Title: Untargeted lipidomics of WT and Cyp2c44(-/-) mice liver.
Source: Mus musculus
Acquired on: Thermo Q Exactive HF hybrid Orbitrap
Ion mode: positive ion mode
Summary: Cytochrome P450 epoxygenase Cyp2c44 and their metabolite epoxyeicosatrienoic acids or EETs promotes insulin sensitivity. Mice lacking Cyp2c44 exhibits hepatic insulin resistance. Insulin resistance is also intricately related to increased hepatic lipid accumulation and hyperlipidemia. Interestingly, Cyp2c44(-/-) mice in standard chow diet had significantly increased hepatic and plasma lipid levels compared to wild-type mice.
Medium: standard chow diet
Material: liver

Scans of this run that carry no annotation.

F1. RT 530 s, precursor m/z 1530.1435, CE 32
184.0729 / 100
812.6171 / 33
786.6013 / 20
124.9996 / 11
761.5888 / 5
760.5846 / 3
762.5925 / 3
185.0764 / 2
813.6186 / 2

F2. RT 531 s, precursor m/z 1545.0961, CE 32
184.0729 / 100
800.6174 / 23
801.6205 / 21
627.5350 / 19
628.5386 / 14
776.5616 / 14
385.2730 / 12
777.5633 / 12
124.9996 / 12
768.5544 / 12
769.5585 / 11
392.2920 / 9
341.3047 / 7
185.0764 / 7
775.6049 / 6
386.2769 / 5
774.6022 / 4
119.0853 / 2
393.2955 / 2
635.5407 / 2
342.3088 / 2
636.5429 / 2

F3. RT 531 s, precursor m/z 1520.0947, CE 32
184.0729 / 100
603.5341 / 57
776.5612 / 44
744.5548 / 27
385.2731 / 26
775.6048 / 19
392.2918 / 18
124.9995 / 12
774.6020 / 11
627.5350 / 9
185.0763 / 8
768.5548 / 7
635.5401 / 6
752.5603 / 5
341.3050 / 4
105.0697 / 4
389.3046 / 3
294.3155 / 3
604.5375 / 3
109.1009 / 3
777.5636 / 3
119.0853 / 3

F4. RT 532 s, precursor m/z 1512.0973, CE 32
603.5341 / 100
627.5350 / 87
768.5544 / 64
744.5549 / 49
341.3047 / 25
604.5360 / 6
184.0731 / 6
109.1010 / 6
628.5381 / 5
119.0854 / 4
105.0697 / 4
769.5574 / 4
203.1790 / 4
133.1007 / 3
300.9809 / 3
745.5554 / 3
267.2677 / 3
121.1009 / 2
123.1167 / 2
107.0857 / 2
306.2802 / 2
263.2360 / 2

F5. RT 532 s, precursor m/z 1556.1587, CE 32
184.0729 / 100
812.6169 / 54
124.9995 / 11
813.6198 / 4
774.6011 / 3
786.6039 / 3
838.6314 / 3
185.0763 / 1
787.6068 / 1
788.6147 / 1

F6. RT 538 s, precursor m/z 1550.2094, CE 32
184.0728 / 100
124.9995 / 13
185.0761 / 6
172.3493 / 3
1550.2242 / 3
762.6013 / 2
788.6162 / 2
789.6204 / 2
763.6049 / 2
198.0884 / 1

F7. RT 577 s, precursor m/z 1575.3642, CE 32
264.2681 / 100
632.6343 / 67
331.0448 / 59
633.6368 / 46
251.0788 / 39
265.2718 / 23
953.5420 / 21
233.0687 / 12
282.2789 / 11
252.2683 / 9
153.1015 / 7
313.0335 / 7
954.5441 / 5
135.0912 / 5
614.6215 / 4
615.6298 / 3
184.0731 / 3
121.1010 / 3
109.1011 / 2
283.2813 / 2
124.9996 / 2
650.6459 / 2

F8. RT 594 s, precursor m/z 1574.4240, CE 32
299.0613 / 100
239.0947 / 94
355.0693 / 91
225.0425 / 69
429.0876 / 63
167.0550 / 47
359.0279 / 42
221.0842 / 35
430.0886 / 30
149.0446 / 30
503.1065 / 29
356.0700 / 29
285.0086 / 28
300.0620 / 27
295.1028 / 26
431.0861 / 19
369.1213 / 18
240.0952 / 17
344.9756 / 16
357.0675 / 16
226.0431 / 15
504.1074 / 14

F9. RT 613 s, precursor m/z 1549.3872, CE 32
577.5178 / 100
578.5243 / 61
877.8101 / 53
603.5328 / 47
876.8044 / 38
604.5379 / 37
217.1880 / 14
109.1010 / 14
123.1163 / 12
184.0732 / 11
300.9990 / 10
722.6100 / 9
1079.6472 / 9
470.8398 / 9
1252.6902 / 8
133.1005 / 8
1278.7526 / 8
107.0850 / 8
189.8703 / 8
547.8514 / 7
219.5945 / 7
252.7991 / 7

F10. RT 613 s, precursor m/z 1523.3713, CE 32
577.5185 / 100
578.5239 / 65
551.4999 / 46
851.7930 / 42
850.7843 / 40
300.9923 / 27
552.5049 / 15
109.1011 / 13
881.4764 / 12
755.7146 / 10
1091.3398 / 10
265.2534 / 9
438.6777 / 9
1475.1913 / 9
460.2698 / 9
135.1159 / 9
1152.2412 / 9
182.1741 / 8
197.7674 / 8
120.9105 / 8

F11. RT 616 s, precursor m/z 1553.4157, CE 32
605.5484 / 100
905.8337 / 90
904.8328 / 80
606.5530 / 64
577.5169 / 62
631.5666 / 57
603.5389 / 52
300.9884 / 39
632.5687 / 37
578.5188 / 35
604.5377 / 29
109.1013 / 18
123.1168 / 13
265.2513 / 11
855.6263 / 10
135.1163 / 10
578.6165 / 10
121.1002 / 9
173.2457 / 9
408.8188 / 9
320.4759 / 9
107.0863 / 8

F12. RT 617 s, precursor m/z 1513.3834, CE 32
591.5341 / 100
864.7999 / 91
577.5208 / 85
565.5206 / 73
300.9705 / 41
301.0142 / 35
109.1009 / 31
184.0728 / 18
605.5429 / 15
563.5024 / 13
123.1163 / 12
629.8597 / 11
663.4562 / 10
149.1506 / 9
872.1687 / 9
592.5421 / 9
732.7780 / 9
1088.9565 / 9
1339.2886 / 9

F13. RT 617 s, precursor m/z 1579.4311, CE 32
631.5677 / 100
931.8531 / 70
603.5356 / 68
632.5710 / 66
930.8496 / 61
300.9741 / 50
604.5372 / 40
301.0162 / 28
109.1011 / 18
605.5467 / 16
905.8301 / 15
1368.3700 / 14
265.2509 / 13
577.5221 / 13
603.6296 / 12
184.0721 / 12
123.1166 / 11
469.0072 / 10
695.7904 / 10
515.7256 / 10
150.5534 / 10
153.6835 / 10

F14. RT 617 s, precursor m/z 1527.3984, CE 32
605.5502 / 100
577.5182 / 82
878.8199 / 71
579.5335 / 56
904.8326 / 14
109.1012 / 11
603.5317 / 11
578.5173 / 8
551.4987 / 7
879.8209 / 7
631.5666 / 7
300.9736 / 6
123.1164 / 6
121.1011 / 6
577.4190 / 5
135.1170 / 5
606.5472 / 4
579.4341 / 4
239.2366 / 4
265.2505 / 4
111.1166 / 3
334.6435 / 3

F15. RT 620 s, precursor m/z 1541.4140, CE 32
184.0728 / 100
663.4567 / 91
664.4576 / 76
605.5475 / 49
551.3270 / 47
495.2646 / 41
327.0783 / 37
577.5170 / 36
607.3866 / 35
109.1008 / 34
578.5241 / 27
606.5494 / 26
496.2669 / 25
383.1399 / 25
552.3314 / 24
904.8312 / 23
121.1013 / 23
579.5316 / 21
123.0806 / 21
217.1845 / 19
439.2012 / 19
604.5381 / 18

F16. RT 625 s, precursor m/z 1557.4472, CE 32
607.5687 / 100
605.5459 / 99
907.8539 / 94
633.5784 / 85
906.8470 / 75
577.5158 / 72
634.5826 / 67
606.5557 / 53
578.5220 / 52
608.5680 / 49
215.4687 / 43
300.9859 / 30
184.0732 / 25
214.0884 / 21
139.4938 / 19
228.0343 / 18

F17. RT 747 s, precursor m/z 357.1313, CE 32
357.1311 / 100
123.0801 / 7
288.9240 / 7
95.0858 / 7
97.0648 / 6
109.1010 / 6
90.9768 / 6
109.0647 / 5
69.0699 / 5
339.2885 / 5
81.0698 / 5
225.0528 / 4
123.1166 / 4
269.1359 / 4
111.0804 / 4
265.2504 / 4
72.0805 / 4
247.2410 / 4
123.0415 / 4
83.0853 / 4
227.0686 / 4
135.1171 / 4

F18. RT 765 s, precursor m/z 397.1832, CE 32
267.1205 / 100
209.0771 / 96
207.0993 / 72
123.0412 / 65
123.0802 / 61
109.1010 / 55
97.0642 / 44
179.1048 / 43
99.0434 / 34
121.0622 / 34
137.0575 / 34
115.0753 / 31
217.2091 / 29
323.1469 / 26
181.0832 / 26
203.2200 / 26
111.0802 / 25
379.3153 / 24
272.0483 / 23
255.9431 / 22
212.9010 / 21
100.9989 / 20

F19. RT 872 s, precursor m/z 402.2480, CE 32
97.0645 / 100
123.0802 / 69
113.0595 / 59
104.1069 / 58
157.0864 / 51
95.0856 / 48
69.0699 / 46
72.0811 / 38
137.0952 / 37
224.8212 / 36
149.9882 / 35
116.8773 / 35
66.8995 / 31
217.2346 / 30

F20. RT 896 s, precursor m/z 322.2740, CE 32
322.2776 / 100
67.0542 / 63
305.2467 / 59
136.0855 / 55
81.0697 / 53
95.0853 / 47
99.0441 / 42
111.0802 / 40
109.1009 / 40
69.0696 / 39
123.0796 / 38
91.0544 / 32
93.0696 / 32
119.0855 / 32
113.0590 / 29
121.1010 / 26
147.1151 / 26
154.0970 / 25
143.1593 / 24
187.8720 / 24
97.0648 / 22
107.0856 / 22
